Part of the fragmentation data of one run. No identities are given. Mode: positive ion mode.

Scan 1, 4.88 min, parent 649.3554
+++ (> 30 %): 169.0963 120.0804 110.0706 | ++ (10–30 %): 427.2230 251.1488 249.1175 209.1007 201.1215 181.1069 173.1280

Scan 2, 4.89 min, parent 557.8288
+++ (> 30 %): 322.1863 221.1414 209.1012 177.1096 166.0861 144.0753 133.0855 129.1000 120.0796 110.0700

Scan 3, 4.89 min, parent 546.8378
+++ (> 30 %): 177.1104 133.0855 110.0712 | ++ (10–30 %): 221.1356 199.1101 144.0771 131.0710 129.0998 120.0785 118.0839

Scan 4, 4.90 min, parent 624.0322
+++ (> 30 %): 622.0286 | ++ (10–30 %): 540.0043 | + (≤ 10 %): 624.0311 558.0151 477.9869 475.9920 455.9856 415.9709 413.9743 393.9681

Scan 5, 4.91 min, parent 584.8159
+++ (> 30 %): 582.8221 582.3198 280.1389 209.1018 187.1434 173.1281 169.0958 129.1013 120.0802 110.0705

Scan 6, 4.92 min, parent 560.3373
+++ (> 30 %): 177.1121 133.0847 102.0679 | ++ (10–30 %): 221.1370 175.0961 155.1008 146.0933 134.0906 129.1021 124.0796

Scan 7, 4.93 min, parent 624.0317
+++ (> 30 %): 622.0284 | ++ (10–30 %): 540.0044 | + (≤ 10 %): 624.0325 558.0141 477.9875 475.9913 455.9870 415.9700 393.9684 331.9508

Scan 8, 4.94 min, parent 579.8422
+++ (> 30 %): 185.1643 177.1117 144.0764 133.0850 110.0717 | ++ (10–30 %): 221.1378 213.1591 166.0885 129.1015 120.0789

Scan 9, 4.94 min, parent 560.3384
+++ (> 30 %): 133.0857 124.0792 | ++ (10–30 %): 183.1447 177.1121 155.0955 152.0574 146.0937 120.0779 102.0666 | + (≤ 10 %): 213.0898

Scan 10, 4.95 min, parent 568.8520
+++ (> 30 %): 221.1381 177.1116 133.0850 124.0784 102.0660 | ++ (10–30 %): 449.2106 331.1700 166.0860 144.0720 131.0666

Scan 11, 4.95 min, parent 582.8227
+++ (> 30 %): 582.8223 | ++ (10–30 %): 209.1015 187.1421 177.1097 169.0964 144.0768 133.0846 129.1020 120.0793 110.0708

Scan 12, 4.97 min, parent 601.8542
+++ (> 30 %): 177.1111 166.0876 144.0757 133.0850 | ++ (10–30 %): 221.1368 210.1157 188.1019 155.0947 134.0882 124.0778

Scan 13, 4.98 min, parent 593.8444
+++ (> 30 %): 177.1109 144.0765 133.0854 | ++ (10–30 %): 221.1372 188.1041 166.0899 102.0673 | + (≤ 10 %): 437.2331 178.1127 155.0990

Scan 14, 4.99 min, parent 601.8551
+++ (> 30 %): 188.1021 177.1124 166.0886 144.0763 133.0854 | ++ (10–30 %): 221.1388 155.1001 134.0905 129.1026 102.0648

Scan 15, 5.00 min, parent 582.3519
+++ (> 30 %): 177.1104 155.0986 133.0850 124.0798 102.0674 | ++ (10–30 %): 280.1374 183.1079 146.0940 134.0889 120.0778

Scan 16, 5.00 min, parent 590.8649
+++ (> 30 %): 177.1117 166.0874 133.0855 | ++ (10–30 %): 221.1376 178.1151 175.0939 155.1040 144.0752 124.0797 102.0667

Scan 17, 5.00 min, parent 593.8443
+++ (> 30 %): 177.1104 166.0892 144.0761 133.0846 | ++ (10–30 %): 221.1372 188.1021 155.0954 134.0901 124.0779 102.0656

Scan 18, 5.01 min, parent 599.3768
+++ (> 30 %): 177.1115 166.0862 144.0765 133.0848 | ++ (10–30 %): 243.1183 221.1357 189.1024 188.1034 136.0731 134.0861

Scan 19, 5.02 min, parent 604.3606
+++ (> 30 %): 177.1108 155.0991 133.0856 102.0667 | ++ (10–30 %): 146.0930 144.0743 134.0873 131.0686 129.1042 124.0802

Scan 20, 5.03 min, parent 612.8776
+++ (> 30 %): 177.1107 144.0751 133.0859 102.0659 | ++ (10–30 %): 221.1375 166.0889 155.0963 134.0903 129.0999 124.0809

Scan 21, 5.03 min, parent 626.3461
+++ (> 30 %): 626.3467 623.0303 | ++ (10–30 %): 624.0323 177.1104 144.0765 133.0852 | + (≤ 10 %): 623.8398 541.0079 188.1025 166.0896

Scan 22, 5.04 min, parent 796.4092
+++ (> 30 %): 769.3311 768.3295 637.2941 526.2388 490.2163 476.2496 308.1700 238.1181 212.1028 110.0711

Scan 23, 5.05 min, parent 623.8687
+++ (> 30 %): 622.0295 | ++ (10–30 %): 540.0049 | + (≤ 10 %): 558.0148 477.9884 475.9919 455.9849 415.9712 413.9759 393.9696 331.9530

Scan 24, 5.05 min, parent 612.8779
+++ (> 30 %): 177.1117 144.0762 133.0854 | ++ (10–30 %): 221.1390 188.1016 155.0983 146.0939 136.0707 124.0811 102.0653

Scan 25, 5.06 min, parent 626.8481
+++ (> 30 %): 626.8499 624.0302 133.0860 | ++ (10–30 %): 625.0345 623.0337 177.1121 144.0741 129.1017 124.0806 | + (≤ 10 %): 541.0035

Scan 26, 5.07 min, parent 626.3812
+++ (> 30 %): 624.0397 623.0365 133.0867 | ++ (10–30 %): 541.0140 177.1120 155.1002 146.0950 124.0806 | + (≤ 10 %): 622.0325 102.0682

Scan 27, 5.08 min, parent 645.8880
+++ (> 30 %): 221.1396 188.1046 177.1137 166.0912 144.0776 133.0868 | ++ (10–30 %): 644.0160 419.2290 254.1422 102.0663

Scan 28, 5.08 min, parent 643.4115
+++ (> 30 %): 177.1131 166.0914 144.0777 133.0866 | ++ (10–30 %): 602.0285 221.1401 188.1032 146.0962 129.1041 102.0673

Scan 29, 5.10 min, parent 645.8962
+++ (> 30 %): 177.1156 166.0927 144.0795 133.0875 | ++ (10–30 %): 644.0217 221.1422 188.1071 | + (≤ 10 %): 567.3021 210.1190 102.0700

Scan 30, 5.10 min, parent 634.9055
+++ (> 30 %): 177.1154 133.0877 | ++ (10–30 %): 221.1423 199.1309 155.1023 144.0789 124.0806 120.0832 110.0734 102.0686

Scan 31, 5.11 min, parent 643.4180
+++ (> 30 %): 221.1418 188.1061 177.1153 166.0938 144.0800 133.0888 | ++ (10–30 %): 602.0303 129.1042 110.0727 102.0682

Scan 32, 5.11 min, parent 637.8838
+++ (> 30 %): 177.1164 144.0793 133.0887 110.0720 102.0679 | ++ (10–30 %): 308.1761 221.1429 212.1076 185.1330 175.0970

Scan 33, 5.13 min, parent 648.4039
+++ (> 30 %): 177.1146 133.0886 102.0685 | ++ (10–30 %): 221.1402 166.0905 155.1021 146.0957 144.0784 124.0822 | + (≤ 10 %): 110.0713

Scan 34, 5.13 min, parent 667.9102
+++ (> 30 %): 622.0404 177.1148 166.0924 144.0792 133.0885 | ++ (10–30 %): 221.1419 210.1203 188.1067 178.1171 102.0686

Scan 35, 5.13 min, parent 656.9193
+++ (> 30 %): 177.1148 144.0791 133.0879 | ++ (10–30 %): 221.1430 188.1075 166.0919 155.1007 146.0956 124.0835 102.0696

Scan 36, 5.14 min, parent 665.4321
+++ (> 30 %): 622.0403 221.1410 177.1152 166.0929 144.0784 133.0882 | ++ (10–30 %): 210.1190 188.1067 155.1024 124.0825

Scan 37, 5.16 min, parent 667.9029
+++ (> 30 %): 622.0353 177.1130 166.0921 144.0770 133.0870 | ++ (10–30 %): 221.1397 199.1234 188.1050 124.0823 102.0674

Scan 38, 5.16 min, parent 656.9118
+++ (> 30 %): 177.1127 133.0867 | ++ (10–30 %): 221.1387 175.0995 166.0905 155.0973 146.0943 144.0776 124.0799 102.0681

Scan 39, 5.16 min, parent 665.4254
+++ (> 30 %): 622.0351 177.1116 166.0919 133.0869 | ++ (10–30 %): 265.1648 221.1386 199.1302 188.1018 144.0764 102.0674

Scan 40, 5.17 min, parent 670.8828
+++ (> 30 %): 670.8809 177.1124 133.0867 124.0804 | ++ (10–30 %): 175.0963 166.0901 155.0994 146.0953 134.0900 102.0686

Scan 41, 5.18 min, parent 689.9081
+++ (> 30 %): 177.1112 166.0894 144.0765 133.0853 | ++ (10–30 %): 265.1637 221.1372 210.1147 188.1007 178.1136 102.0668

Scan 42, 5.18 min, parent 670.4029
+++ (> 30 %): 177.1107 133.0856 124.0796 102.0669 | ++ (10–30 %): 622.0277 199.1230 166.0917 156.1024 155.0974 146.0937

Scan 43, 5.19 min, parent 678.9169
+++ (> 30 %): 177.1113 133.0855 | ++ (10–30 %): 221.1368 178.1165 166.0885 155.0981 144.0764 124.0801 102.0669 | + (≤ 10 %): 199.1242

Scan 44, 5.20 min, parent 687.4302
+++ (> 30 %): 177.1114 166.0879 144.0757 133.0847 | ++ (10–30 %): 221.1368 188.1026 155.0984 124.0796 120.0782 102.0673

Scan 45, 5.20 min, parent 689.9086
+++ (> 30 %): 177.1109 144.0764 133.0848 | ++ (10–30 %): 602.0197 221.1383 188.1022 166.0903 134.0874 124.0798 102.0662

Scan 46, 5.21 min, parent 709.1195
+++ (> 30 %): 221.1380 177.1113 173.0907 166.0894 144.0758 133.0854 132.1016 110.0712 | ++ (10–30 %): 268.1627 188.1031

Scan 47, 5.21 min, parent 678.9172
+++ (> 30 %): 177.1104 133.0850 | ++ (10–30 %): 445.1224 309.1910 254.1451 221.1383 213.0894 129.1025 124.0806 102.0694

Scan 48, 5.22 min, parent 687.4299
+++ (> 30 %): 221.1353 177.1105 166.0892 144.0775 133.0852 131.0675 129.1019 124.0795 120.0788 110.0709

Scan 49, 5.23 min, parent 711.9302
+++ (> 30 %): 177.1135 166.0920 144.0784 133.0872 | ++ (10–30 %): 221.1407 215.1400 187.1464 132.1023 129.1043 110.0713

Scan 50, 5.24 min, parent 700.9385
+++ (> 30 %): 177.1140 133.0870 | ++ (10–30 %): 221.1379 199.1248 188.1062 166.0921 155.0989 144.0784 131.0710 129.1037

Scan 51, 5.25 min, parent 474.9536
+++ (> 30 %): 177.1122 133.0861 102.0682 | ++ (10–30 %): 233.0736 155.1039 144.0777 124.0838 111.0736 | + (≤ 10 %): 221.1418 131.0669

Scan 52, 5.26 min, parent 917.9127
+++ (> 30 %): 217.1407 172.1181 129.1046 | ++ (10–30 %): 297.1965 245.1358 230.1174 218.1430 212.1064 166.0885 136.0779

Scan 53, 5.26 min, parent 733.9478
+++ (> 30 %): 217.1400 212.1057 172.1177 166.0895 136.0775 133.0876 129.1038 120.0827 | ++ (10–30 %): 226.1214 177.1118

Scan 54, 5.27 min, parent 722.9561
+++ (> 30 %): 177.1145 133.0880 | ++ (10–30 %): 221.1409 199.1283 175.0984 166.0927 155.1014 144.0785 124.0833 102.0691

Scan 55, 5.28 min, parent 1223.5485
+++ (> 30 %): 217.1400 129.1041 | ++ (10–30 %): 740.4070 612.3068 297.1970 245.1354 230.1173 218.1437 212.1064 172.1180

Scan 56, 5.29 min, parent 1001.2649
+++ (> 30 %): 217.1398 172.1175 129.1039 | ++ (10–30 %): 297.1961 245.1347 230.1163 218.1424 212.1062 166.0883 136.0776

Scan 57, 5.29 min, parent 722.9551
+++ (> 30 %): 177.1146 144.0766 133.0868 | ++ (10–30 %): 243.1555 221.1413 188.1098 166.0912 155.1001 146.0933 130.1032

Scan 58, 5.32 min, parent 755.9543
+++ (> 30 %): 188.1028 177.1131 166.0910 144.0783 133.0871 | ++ (10–30 %): 265.1626 221.1374 210.1162 178.1170 175.0953

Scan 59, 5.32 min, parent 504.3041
+++ (> 30 %): 177.1122 133.0865 | ++ (10–30 %): 221.1395 188.1047 175.0980 166.0898 146.0937 144.0770 124.0812 102.0673

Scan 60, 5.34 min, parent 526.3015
+++ (> 30 %): 177.1117 166.0891 144.0756 133.0853 | ++ (10–30 %): 221.1385 199.0935 196.0855 188.1026 182.0590 138.0317

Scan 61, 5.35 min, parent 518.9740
+++ (> 30 %): 188.1023 177.1117 166.0895 144.0753 133.0853 124.0800 | ++ (10–30 %): 221.1386 199.0926 155.1001 102.0677

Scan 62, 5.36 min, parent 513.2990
+++ (> 30 %): 177.1111 144.0768 133.0859 102.0665 | ++ (10–30 %): 481.2633 221.1382 188.1038 155.0978 146.0933 124.0806

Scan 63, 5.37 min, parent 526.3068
+++ (> 30 %): 177.1116 146.0942 144.0765 133.0853 124.0803 102.0671 | ++ (10–30 %): 349.1805 221.1369 166.0887 155.0976

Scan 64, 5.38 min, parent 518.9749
+++ (> 30 %): 177.1111 133.0854 102.0670 | ++ (10–30 %): 155.0968 146.0935 134.0896 124.0802 | + (≤ 10 %): 221.1380 144.0767 131.0686

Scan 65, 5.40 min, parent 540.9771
+++ (> 30 %): 177.1112 144.0767 133.0856 124.0806 | ++ (10–30 %): 221.1380 210.1169 188.1023 166.0898 146.0934 102.0683

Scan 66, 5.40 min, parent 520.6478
+++ (> 30 %): 177.1115 133.0855 124.0802 102.0664 | ++ (10–30 %): 175.0961 155.0973 146.0939 134.0900 131.0709 | + (≤ 10 %): 232.1303

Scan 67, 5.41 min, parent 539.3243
+++ (> 30 %): 177.1121 146.0937 144.0758 133.0853 124.0797 102.0664 | ++ (10–30 %): 175.0965 166.0898 155.0978 111.0721

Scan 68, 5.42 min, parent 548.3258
+++ (> 30 %): 177.1119 166.0888 144.0762 133.0855 | ++ (10–30 %): 525.2845 221.1373 218.1000 188.1032 146.0922 102.0668

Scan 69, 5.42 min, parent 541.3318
+++ (> 30 %): 177.1116 144.0762 133.0852 102.0670 | ++ (10–30 %): 221.1376 188.1022 166.0899 155.1002 146.0929 124.0803

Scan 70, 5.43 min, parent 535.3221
+++ (> 30 %): 177.1129 133.0853 124.0801 102.0679 | ++ (10–30 %): 155.0985 146.0941 134.0892 | + (≤ 10 %): 221.1365 175.0966 117.0903

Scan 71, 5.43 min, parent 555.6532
+++ (> 30 %): 177.1114 166.0887 144.0757 133.0855 | ++ (10–30 %): 525.2864 221.1373 188.1033 155.0989 124.0806 102.0663

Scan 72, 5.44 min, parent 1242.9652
+++ (> 30 %): 536.1649 465.1283 431.1408 305.0986 292.0781 | ++ (10–30 %): 485.2333 467.1248 466.1313 408.1064 104.0525

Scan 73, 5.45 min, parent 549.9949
+++ (> 30 %): 177.1111 133.0853 102.0673 | ++ (10–30 %): 166.0895 155.0999 146.0938 144.0765 124.0794 | + (≤ 10 %): 221.1368 131.0706

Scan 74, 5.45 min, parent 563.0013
+++ (> 30 %): 177.1108 144.0753 133.0851 | ++ (10–30 %): 221.1384 188.1037 166.0897 155.0986 131.0667 124.0806 102.0669

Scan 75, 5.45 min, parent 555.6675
+++ (> 30 %): 177.1111 144.0755 133.0857 124.0797 102.0673 | ++ (10–30 %): 221.1391 188.1030 166.0893 146.0938 134.0888

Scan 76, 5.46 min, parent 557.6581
+++ (> 30 %): 177.1106 144.0755 133.0849 | ++ (10–30 %): 437.2352 221.1374 166.0900 155.0974 146.0933 124.0799 102.0674

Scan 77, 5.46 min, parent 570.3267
+++ (> 30 %): 177.1117 166.0891 144.0767 133.0857 | ++ (10–30 %): 232.1264 221.1376 210.1156 188.1019 155.0988 138.0314

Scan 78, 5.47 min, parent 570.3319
+++ (> 30 %): 177.1113 166.0888 144.0762 133.0852 | ++ (10–30 %): 221.1372 188.1023 155.0976 146.0927 124.0797 102.0664

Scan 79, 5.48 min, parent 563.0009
+++ (> 30 %): 177.1118 133.0853 102.0669 | ++ (10–30 %): 221.1395 166.0887 155.0979 146.0936 144.0768 124.0807 | + (≤ 10 %): 178.1150

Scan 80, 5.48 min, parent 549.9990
+++ (> 30 %): 177.1117 146.0918 133.0850 124.0785 102.0662 | ++ (10–30 %): 221.1383 168.1072 155.0979 115.0727 113.0603

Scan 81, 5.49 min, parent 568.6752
+++ (> 30 %): 177.1118 133.0853 | ++ (10–30 %): 221.1375 155.0972 146.0914 144.0756 124.0796 102.0666 | + (≤ 10 %): 188.1013 166.0889

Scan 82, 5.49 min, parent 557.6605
+++ (> 30 %): 177.1107 146.0933 133.0853 102.0651 | ++ (10–30 %): 215.1248 168.1047 166.0856 144.0781 124.0797 117.0895

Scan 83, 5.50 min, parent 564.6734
+++ (> 30 %): 177.1113 146.0925 133.0850 124.0797 102.0671 | ++ (10–30 %): 155.0990 144.0754 | + (≤ 10 %): 221.1370 175.0937 166.0905

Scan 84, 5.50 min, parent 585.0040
+++ (> 30 %): 177.1109 166.0883 146.0924 144.0759 133.0850 102.0666 | ++ (10–30 %): 221.1372 188.1012 155.0976 124.0802

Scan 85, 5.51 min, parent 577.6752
+++ (> 30 %): 177.1109 146.0929 133.0853 124.0795 102.0666 | ++ (10–30 %): 221.1376 188.1016 166.0887 155.0980 144.0767

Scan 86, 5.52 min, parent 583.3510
+++ (> 30 %): 177.1112 144.0757 133.0853 124.0791 | ++ (10–30 %): 221.1371 166.0882 160.0423 155.0986 146.0933 102.0667

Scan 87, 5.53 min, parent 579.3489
+++ (> 30 %): 177.1117 133.0854 102.0671 | ++ (10–30 %): 166.0897 155.0974 146.0926 124.0804 | + (≤ 10 %): 168.1042 144.0764 131.0692

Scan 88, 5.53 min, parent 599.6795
+++ (> 30 %): 177.1109 166.0893 144.0757 133.0857 102.0671 | ++ (10–30 %): 232.1259 221.1381 188.1030 147.0369 124.0795

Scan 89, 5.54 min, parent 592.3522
+++ (> 30 %): 177.1114 144.0761 133.0848 124.0802 102.0665 | ++ (10–30 %): 221.1383 178.1170 166.0887 155.0977 146.0938

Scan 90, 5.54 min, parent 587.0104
+++ (> 30 %): 177.1102 133.0847 124.0796 102.0673 | ++ (10–30 %): 221.1376 212.1044 155.0991 146.0931 144.0766 110.0711

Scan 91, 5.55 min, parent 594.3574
+++ (> 30 %): 177.1110 133.0859 124.0804 102.0665 | ++ (10–30 %): 221.1377 155.0993 146.0933 144.0760 | + (≤ 10 %): 175.0946 111.0713

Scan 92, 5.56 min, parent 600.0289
+++ (> 30 %): 177.1111 144.0758 133.0854 102.0674 | ++ (10–30 %): 221.1377 199.1243 166.0891 155.0977 146.0932 124.0800

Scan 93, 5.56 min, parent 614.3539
+++ (> 30 %): 221.1379 188.1020 177.1101 166.0891 144.0760 133.0853 124.0795 | ++ (10–30 %): 210.1144 147.0390 102.0684

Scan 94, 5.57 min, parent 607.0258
+++ (> 30 %): 177.1114 166.0902 144.0765 133.0847 102.0676 | ++ (10–30 %): 221.1360 210.1137 155.1002 146.0944 124.0799

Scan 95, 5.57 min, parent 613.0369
+++ (> 30 %): 177.1113 166.0890 144.0761 133.0859 | ++ (10–30 %): 221.1383 210.1164 155.0976 146.0930 124.0798 102.0667

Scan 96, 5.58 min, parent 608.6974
+++ (> 30 %): 177.1104 133.0850 | ++ (10–30 %): 221.1357 166.0873 146.0914 144.0767 124.0798 102.0669 | + (≤ 10 %): 188.1004 155.0987

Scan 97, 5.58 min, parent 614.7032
+++ (> 30 %): 177.1111 146.0936 144.0768 133.0852 102.0664 | ++ (10–30 %): 221.1369 188.1010 168.1055 166.0888 124.0795

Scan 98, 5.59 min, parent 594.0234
+++ (> 30 %): 177.1144 155.0978 133.0850 124.0800 102.0682 | ++ (10–30 %): 221.1379 168.1063 166.0893 144.0809 131.0602

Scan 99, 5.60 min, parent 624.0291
+++ (> 30 %): 622.0284 | ++ (10–30 %): 540.0043 | + (≤ 10 %): 624.0308 558.0143 477.9866 475.9920 455.9838 415.9705 393.9699 331.9528

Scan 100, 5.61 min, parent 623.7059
+++ (> 30 %): 622.0283 | ++ (10–30 %): 540.0035 | + (≤ 10 %): 558.0139 477.9869 475.9912 455.9846 415.9702 413.9753 393.9692 133.0849

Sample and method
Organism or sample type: Homo sapiens
Instrument: maXis
Material: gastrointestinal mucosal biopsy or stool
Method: aqueous extract, maXis
Dataset: Human dataset
Accession: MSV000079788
